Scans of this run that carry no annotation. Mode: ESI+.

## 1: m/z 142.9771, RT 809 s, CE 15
strong (>30%): 129.4601 103.9565

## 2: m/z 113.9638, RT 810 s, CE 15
strong (>30%): 100.9524 104.9616

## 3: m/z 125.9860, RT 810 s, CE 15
strong (>30%): 100.7724
medium (5-30%): 100.7505 121.8438

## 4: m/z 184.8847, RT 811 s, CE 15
strong (>30%): 145.9987 103.1380 145.9193 101.9519 102.8896 101.9784 173.0855 124.8957 159.0922 106.0219

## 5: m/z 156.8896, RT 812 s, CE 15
strong (>30%): 118.4618

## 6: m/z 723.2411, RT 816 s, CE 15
strong (>30%): 257.1993 277.1179 444.1900 594.0774 539.4024 192.0626 225.1223 120.0831 207.1505 645.3221 286.1337 423.7268 691.2620 207.1165 242.0656 628.7258 346.1405 203.1168 181.1113 406.0924 635.1321 129.1014 600.3093 303.1288 161.0589 213.1586 418.6584 527.3943 103.0560 451.1436 720.3473 705.5855 427.2204 480.2640 635.3469 648.9933

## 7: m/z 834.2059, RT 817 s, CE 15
strong (>30%): 120.0800 600.4517 723.6572 826.7255 642.1242 474.2677 350.4326 754.0586 318.1512 129.0654 179.0919 259.1586 644.8917 234.1211 253.1178 354.2273 695.3593 700.0290 605.8111 819.9200 304.1965 635.6847 756.9062 794.8909 252.0166 471.2550
medium (5-30%): 202.1182 548.3369 108.0443 131.0564 791.0899 240.1364 698.5871 735.3886 825.3848 543.2465

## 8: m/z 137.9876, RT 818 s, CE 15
strong (>30%): 100.0110 101.9534 131.9337 102.9783 110.9670 116.9140
medium (5-30%): 101.0908 131.8758 130.0801

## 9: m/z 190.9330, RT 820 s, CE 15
strong (>30%): 143.1597 110.9538 110.0692 132.9034 133.0758 175.9165

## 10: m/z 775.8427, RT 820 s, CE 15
strong (>30%): 187.1812 737.5793 718.8843 279.1831 682.6130 742.8966 445.7366
medium (5-30%): 186.1290 623.2938 760.3699 298.1158 347.1449 553.2301 647.5428 166.0788 658.6161 311.1658 169.1374 173.1116 667.6492 606.6807 745.3870 323.2359 391.1989 411.1994 615.3176 626.5707 604.6782 129.0650 109.0752 630.1053 732.8270 520.2307 157.1312 165.8880 322.8228

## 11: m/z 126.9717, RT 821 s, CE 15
strong (>30%): 108.5879 114.6022
medium (5-30%): 105.1475 102.1261 112.8634

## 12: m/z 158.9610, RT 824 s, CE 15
strong (>30%): 135.8269

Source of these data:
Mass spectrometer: Waters SYNAPT G2-S
